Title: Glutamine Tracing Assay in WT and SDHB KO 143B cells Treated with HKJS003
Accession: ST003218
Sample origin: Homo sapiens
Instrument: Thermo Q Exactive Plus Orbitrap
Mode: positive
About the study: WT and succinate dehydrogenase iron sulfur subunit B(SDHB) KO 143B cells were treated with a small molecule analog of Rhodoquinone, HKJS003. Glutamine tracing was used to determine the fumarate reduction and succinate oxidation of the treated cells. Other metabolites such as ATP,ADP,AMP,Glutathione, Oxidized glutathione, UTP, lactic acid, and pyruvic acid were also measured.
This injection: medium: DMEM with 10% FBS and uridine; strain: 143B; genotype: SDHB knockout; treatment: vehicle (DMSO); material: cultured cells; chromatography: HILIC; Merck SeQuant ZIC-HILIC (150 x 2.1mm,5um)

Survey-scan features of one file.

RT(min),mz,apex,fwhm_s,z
4.97,166.109,1.1e5,14,-
4.97,120.095,9.0e4,11,-
4.97,137.071,5.1e4,40,-
4.97,337.144,4.9e4,71,-
4.99,226.024,1.3e5,22,-
4.99,276.144,8.6e4,14,-
4.99,130.123,6.9e4,14,-
4.99,166.070,5.7e4,7,-
4.99,220.133,5.6e4,17,-
4.99,251.054,5.2e4,27,-
4.99,161.096,3.6e4,14,-
5.02,122.072,1.2e5,170,-
5.02,316.137,1.1e5,29,-
5.02,286.238,5.4e4,37,-
5.02,377.229,5.1e4,40,-
5.02,89.060,4.8e4,36,-
5.02,283.175,4.2e4,23,-
5.02,236.165,2.5e4,13,-
5.04,105.045,9.0e4,12,-
5.04,132.056,7.0e4,37,-
5.04,208.064,4.7e4,20,-
5.04,121.040,4.6e4,12,-
5.04,150.091,4.0e4,23,-
5.04,207.018,3.7e4,13,-
5.04,151.035,3.0e4,12,-
5.07,129.102,3.6e5,9,-
5.07,72.081,3.1e5,52,-
5.07,229.155,1.8e5,17,-
5.07,140.082,9.3e4,172,-
5.07,209.069,5.5e4,14,-
5.07,118.082,5.0e4,16,-
5.07,143.118,3.6e4,26,-
5.07,163.098,2.9e4,19,-
5.09,250.043,1.2e5,12,-
5.09,183.088,7.4e4,13,-
5.09,118.091,5.2e4,9,-
5.09,289.041,3.8e4,12,-
5.09,201.160,2.5e4,16,-
5.11,124.041,4.9e4,63,-
5.11,130.154,4.3e4,19,-
5.11,212.033,3.4e4,10,-
5.11,206.040,3.1e4,14,-
5.14,114.111,5.6e4,59,-
5.14,118.091,5.1e4,7,-
5.14,178.036,4.3e4,20,-
5.14,393.297,3.7e4,14,-
5.14,468.389,3.6e4,19,-
5.14,146.027,3.4e4,12,-
5.14,227.164,2.7e4,16,-
5.14,832.241,2.5e4,10,-
5.14,165.068,2.4e4,10,-
5.16,128.954,3.9e5,13,-
5.16,200.176,2.0e5,13,-
5.16,140.037,5.8e4,14,-
5.16,560.471,4.9e4,36,-
5.16,78.956,3.4e4,17,-
5.16,432.281,3.2e4,22,-
5.16,223.169,3.2e4,14,-
5.16,358.227,3.0e4,16,-
5.16,373.121,2.7e4,9,-
5.16,206.154,2.5e4,7,-
5.16,126.078,2.3e4,7,-
5.19,137.046,1.7e5,17,-
5.19,250.080,1.6e5,14,-
5.19,144.928,1.4e5,12,-
5.19,405.200,5.8e4,22,-
5.19,74.099,4.6e4,6,-
5.19,227.201,2.2e4,9,-
5.21,105.045,1.1e5,30,-
5.21,186.076,4.4e4,22,-
5.21,267.051,3.6e4,7,-
5.21,205.086,2.7e4,16,-
5.21,200.128,2.6e4,12,-
5.21,537.395,2.5e4,9,-
5.23,251.077,1.1e5,14,-
5.23,139.040,8.0e4,14,-
5.23,284.197,6.4e4,23,-
5.23,222.112,4.9e4,12,-
5.23,229.095,4.6e4,12,-
5.23,118.090,4.5e4,11,-
5.23,186.149,2.8e4,9,-
5.23,186.222,2.2e4,10,-
5.26,119.072,2.8e4,13,-
5.28,210.114,2.7e5,14,-
5.28,216.058,1.2e5,10,-
5.28,192.090,7.2e4,16,-
5.28,102.055,4.2e4,16,-
5.28,159.028,4.0e4,14,-
5.28,150.128,4.0e4,12,-
5.28,94.046,3.9e4,13,-
5.28,186.004,3.7e4,22,-
5.28,208.133,3.0e4,22,-
5.28,264.125,3.0e4,19,-
5.28,180.138,2.7e4,16,-
5.31,262.165,3.4e5,17,1
5.31,72.081,3.2e5,7,-
5.31,136.076,1.7e5,16,-
5.31,203.103,7.6e4,24,-
5.31,267.135,5.6e4,14,-
5.31,253.056,5.4e4,10,-
5.31,192.040,4.7e4,26,-
5.31,336.311,4.2e4,29,-
5.31,217.155,3.9e4,6,-
5.31,515.413,3.5e4,10,-
5.31,154.123,3.4e4,19,-
5.31,220.170,3.2e4,13,-
5.33,132.096,3.8e5,11,-
5.33,148.097,2.8e5,16,-
5.33,94.066,1.9e5,16,-
5.33,774.636,6.3e4,22,-
5.33,133.094,5.6e4,10,-
5.33,236.149,3.9e4,14,-
5.33,126.103,3.7e4,37,-
5.33,163.087,3.3e4,10,-
5.33,196.133,3.2e4,13,-
5.33,158.165,3.2e4,20,-
5.33,439.382,2.9e4,23,-
5.35,111.056,1.5e5,53,-
5.35,786.601,1.5e5,29,1
5.35,132.117,1.2e5,30,-
5.35,146.060,8.0e4,11,-
5.35,142.086,5.4e4,24,-
5.35,120.045,3.9e4,10,-
5.35,163.112,3.5e4,7,-
5.35,232.096,3.4e4,13,-
5.35,246.152,2.5e4,11,-
5.38,192.066,3.7e5,14,1
5.38,132.115,1.5e5,7,-
5.38,107.967,1.3e5,23,-
5.38,175.087,1.1e5,14,-
5.38,132.151,9.6e4,11,-
5.38,231.074,9.0e4,10,-
5.38,261.043,7.0e4,16,-
5.38,253.129,6.0e4,19,-
5.38,272.070,5.8e4,11,-
5.38,201.087,5.7e4,17,-
5.38,718.574,5.5e4,22,-
5.38,155.081,5.2e4,10,-
5.38,215.158,5.1e4,26,-
5.38,245.149,5.0e4,27,-
5.38,686.201,4.9e4,19,-
5.38,263.082,4.8e4,26,-
5.38,758.569,4.2e4,24,-
5.38,414.120,4.1e4,7,-
5.38,147.078,4.1e4,20,-
5.38,398.174,3.8e4,27,-
5.38,317.148,3.0e4,13,-
5.38,121.102,3.0e4,20,-
5.40,144.102,2.6e5,20,-
5.40,746.606,1.4e5,23,1
5.40,210.079,1.1e5,37,-
5.40,319.116,8.1e4,13,-
5.40,326.193,7.4e4,30,-
5.40,271.072,6.6e4,27,-
5.40,130.165,5.8e4,13,-
5.40,150.078,5.7e4,22,-
5.40,319.055,5.4e4,14,-
5.40,72.045,5.2e4,76,-
5.40,240.142,5.0e4,24,-
5.40,138.066,4.1e4,33,-
5.40,86.089,3.6e4,9,-
5.40,83.086,3.4e4,30,-
5.43,203.082,3.1e5,16,-
5.43,98.072,2.0e5,104,-
5.43,154.084,1.8e5,16,-
5.43,761.588,1.4e5,16,-
5.43,177.063,1.2e5,26,-
5.43,329.142,1.0e5,19,-
5.43,335.106,9.2e4,24,-
5.43,416.260,7.1e4,10,-
5.43,86.106,5.5e4,7,-
5.43,387.153,4.8e4,14,-
5.43,703.574,4.2e4,20,-
5.43,460.224,4.1e4,13,-
5.43,227.164,3.9e4,13,-
5.43,198.113,2.9e4,17,-
5.45,183.113,1.4e5,14,-
5.45,174.125,1.1e5,11,-
5.45,133.094,9.4e4,11,-
5.45,95.086,6.3e4,32,-
5.45,98.060,5.4e4,20,-
5.45,217.092,4.8e4,23,-
5.45,348.174,4.7e4,24,-
5.45,332.145,4.1e4,14,-
5.45,101.116,4.1e4,36,-
5.45,137.082,4.1e4,35,-
5.45,772.621,4.1e4,14,-
5.47,95.061,4.3e5,159,-
5.47,168.077,3.2e5,17,-
5.47,75.058,2.5e5,33,-
5.47,236.124,9.5e4,37,-
5.47,475.321,7.8e4,22,-
5.47,253.156,6.9e4,24,-
5.47,248.104,6.4e4,14,-
5.47,150.055,5.0e4,37,-
5.47,748.613,3.3e4,10,-
5.50,194.085,2.1e5,36,-
5.50,163.073,7.3e4,13,-
5.50,158.081,7.3e4,20,-
5.50,221.074,5.4e4,14,-
5.50,161.096,3.6e4,17,-
5.52,167.093,3.6e5,16,-
5.52,162.076,1.5e5,14,-
5.52,165.086,7.6e4,16,-
5.52,105.074,5.6e4,24,-
5.52,144.927,4.3e4,10,-
5.52,150.091,4.1e4,9,-
5.55,121.081,3.3e5,14,-
5.55,150.066,2.4e5,9,-
5.55,247.087,2.0e5,14,-
5.55,225.111,1.0e5,19,-
5.55,131.118,1.0e5,19,-
5.55,179.100,6.1e4,19,-
5.55,88.058,5.7e4,10,-
5.55,167.107,5.6e4,24,-
5.55,266.062,5.4e4,14,-
5.55,232.170,4.2e4,13,-
5.55,104.037,3.6e4,16,-
5.55,237.185,3.6e4,10,-
5.55,131.165,3.4e4,7,-
5.57,208.085,4.5e5,16,-
5.57,219.098,3.1e5,16,-
5.57,270.072,2.7e5,19,-
5.57,208.098,2.2e5,19,-
5.57,271.166,1.8e5,13,-
5.57,167.087,1.6e5,13,-
5.57,177.090,1.5e5,17,-
5.57,154.990,1.5e5,9,-
5.57,198.087,1.3e5,11,-
5.57,204.112,1.1e5,9,-
5.57,128.954,1.1e5,12,-
5.57,135.067,1.0e5,14,-
5.57,132.056,8.7e4,17,-
5.57,169.097,7.6e4,14,-
5.57,306.060,7.4e4,11,-
5.57,202.119,5.7e4,17,-
5.57,164.070,5.3e4,20,-
5.57,200.165,5.1e4,12,-
5.57,210.197,3.7e4,35,-
5.59,76.076,2.2e5,16,-
5.59,241.079,1.7e5,19,-
5.59,290.086,1.7e5,17,-
5.59,247.093,6.8e4,16,-
5.59,204.152,4.2e4,6,-
5.62,225.105,3.1e5,16,-
5.62,85.029,2.6e5,9,-
5.62,152.057,2.5e5,6,-
5.62,174.014,9.9e4,13,-
5.62,212.054,8.8e4,12,-
5.62,174.113,6.7e4,74,-
5.62,213.160,6.6e4,45,-
5.62,186.113,5.8e4,39,-
5.62,341.098,5.7e4,22,-
5.62,685.203,5.7e4,46,-
5.64,180.028,2.0e5,16,-
5.64,132.113,1.2e5,6,-
5.64,357.203,1.0e5,14,-
5.64,145.050,8.9e4,10,-
5.64,139.040,8.3e4,19,-
5.64,160.097,7.1e4,29,-
5.64,252.049,7.0e4,11,-
5.64,120.102,4.5e4,14,-
5.64,178.119,4.4e4,22,-
5.66,190.107,2.0e5,49,-
5.66,79.042,1.7e5,24,-
5.66,205.121,1.3e5,11,-
5.66,193.095,1.1e5,46,-
5.66,219.080,9.2e4,21,-
5.66,140.037,8.3e4,10,-
5.66,82.066,8.1e4,17,-
5.66,732.553,8.0e4,36,-
5.66,268.104,6.7e4,19,-
5.66,147.169,5.7e4,29,-
5.66,108.081,5.3e4,196,-
5.69,137.046,4.1e5,16,-
5.69,291.070,4.0e5,14,-
5.69,204.113,2.4e5,14,1
5.69,307.044,2.3e5,16,-
5.69,222.116,2.1e5,32,-
5.69,106.087,9.2e4,22,-
5.69,97.065,8.2e4,11,-
5.69,174.132,7.8e4,14,-
5.69,109.102,7.3e4,124,-
5.69,213.094,6.6e4,40,-
5.69,228.123,6.3e4,24,-
5.69,385.178,6.0e4,98,-
5.71,80.050,4.0e5,17,-
5.71,150.051,1.8e5,11,-
5.71,293.064,1.1e5,11,-
5.71,70.074,1.0e5,9,-
5.71,174.125,8.7e4,9,-
5.71,300.121,8.4e4,17,-
5.71,614.484,6.1e4,52,-
5.71,164.107,5.1e4,19,-
5.74,132.109,3.1e5,11,-
5.74,132.112,2.8e5,13,-
5.74,84.081,2.7e5,20,-
5.74,132.094,2.4e5,14,-
5.74,200.049,1.1e5,20,-
5.74,294.061,7.0e4,13,-
5.74,131.156,6.2e4,32,-
5.74,610.184,6.1e4,59,-
5.74,128.082,5.0e4,47,-
5.76,86.100,3.1e5,10,-
5.76,151.058,1.9e5,14,-
5.76,132.092,1.8e5,16,-
5.76,132.118,1.5e5,16,-
5.76,118.098,1.4e5,9,-
5.76,132.086,1.3e5,20,-
5.76,132.123,7.7e4,9,-
5.76,115.076,7.7e4,20,-
5.76,86.103,7.6e4,14,-
5.76,158.173,6.9e4,56,-
5.76,400.244,6.8e4,47,-
5.76,269.088,6.5e4,17,-
5.76,145.134,6.4e4,296,-
5.76,103.087,6.3e4,35,-
5.76,309.038,5.6e4,11,-
5.76,105.070,4.7e4,16,-
5.78,370.234,1.3e5,34,-
5.78,99.056,1.1e5,52,-
5.78,228.036,7.2e4,11,-
5.78,135.103,6.8e4,14,-
5.78,100.022,6.5e4,14,-
5.78,368.425,5.7e4,61,-
5.78,166.064,4.7e4,22,-
5.81,119.084,3.6e5,13,-
5.81,172.040,2.3e5,9,-
5.81,235.165,9.4e4,7,-
5.81,105.001,8.5e4,11,-
5.81,257.147,5.6e4,9,-
5.81,209.996,4.7e4,13,-
5.83,159.092,4.3e5,16,-
5.83,141.114,1.8e5,67,-
5.83,280.139,1.4e5,13,-
5.83,134.031,1.2e5,16,-
5.83,105.050,1.1e5,14,-
5.83,130.065,7.4e4,16,-
5.83,137.071,7.1e4,20,-
5.83,391.284,6.7e4,48,-
5.83,240.124,6.1e4,14,-
5.83,197.053,5.9e4,13,-
5.83,371.193,5.5e4,10,-
5.83,168.069,5.5e4,11,-
5.83,198.017,4.4e4,48,-
5.86,118.066,3.5e5,16,-
5.86,92.037,2.6e5,457,-
5.86,243.053,2.4e5,14,-
5.86,140.068,2.3e5,14,-
5.86,170.060,1.5e5,11,-
5.86,118.075,1.3e5,14,-
5.86,105.045,1.0e5,17,-
5.86,156.042,9.0e4,6,-
5.86,105.037,7.2e4,16,-
5.86,172.170,6.9e4,58,-
5.86,135.061,6.2e4,10,-
5.86,334.093,5.1e4,7,-
5.86,143.073,5.0e4,10,-
5.88,144.081,3.1e5,14,-
5.88,132.081,2.6e5,17,1
5.88,130.050,2.1e5,22,-
5.88,84.045,1.1e5,42,-
5.88,140.986,1.0e5,55,-
5.88,118.101,9.9e4,11,-
5.88,91.055,9.4e4,30,-
5.88,206.095,8.9e4,11,-
5.88,265.035,8.6e4,12,-
5.88,420.094,6.6e4,12,-
5.88,191.085,5.7e4,11,-
5.88,85.011,5.3e4,9,-
5.88,72.045,4.6e4,11,-
5.88,475.133,4.5e4,7,-
5.88,460.149,4.5e4,14,-
5.90,189.087,3.0e5,16,-
5.90,234.054,2.0e5,13,-
5.90,119.085,1.9e5,6,-
5.90,211.069,1.7e5,16,-
5.90,126.066,1.2e5,30,-
5.90,119.093,8.6e4,7,-
5.90,570.458,7.3e4,12,-
5.90,172.061,6.6e4,16,-
5.90,285.119,6.2e4,10,-
5.90,258.109,6.1e4,19,-
5.90,251.054,6.0e4,34,-
5.90,445.165,5.3e4,17,-
5.90,144.175,5.2e4,20,-
5.90,297.242,4.3e4,59,-
5.93,178.074,3.9e5,16,-
5.93,248.149,3.8e5,14,1
5.93,154.087,1.1e5,60,-
5.93,234.015,8.9e4,13,-
5.93,195.095,8.8e4,13,-
5.93,176.038,7.3e4,16,-
5.93,240.062,7.0e4,12,-
5.93,252.048,5.7e4,23,-
5.93,217.077,5.4e4,12,-
5.93,128.082,5.1e4,48,-
5.93,686.202,4.8e4,54,-
5.93,220.133,4.6e4,42,-
5.93,241.180,4.3e4,48,-
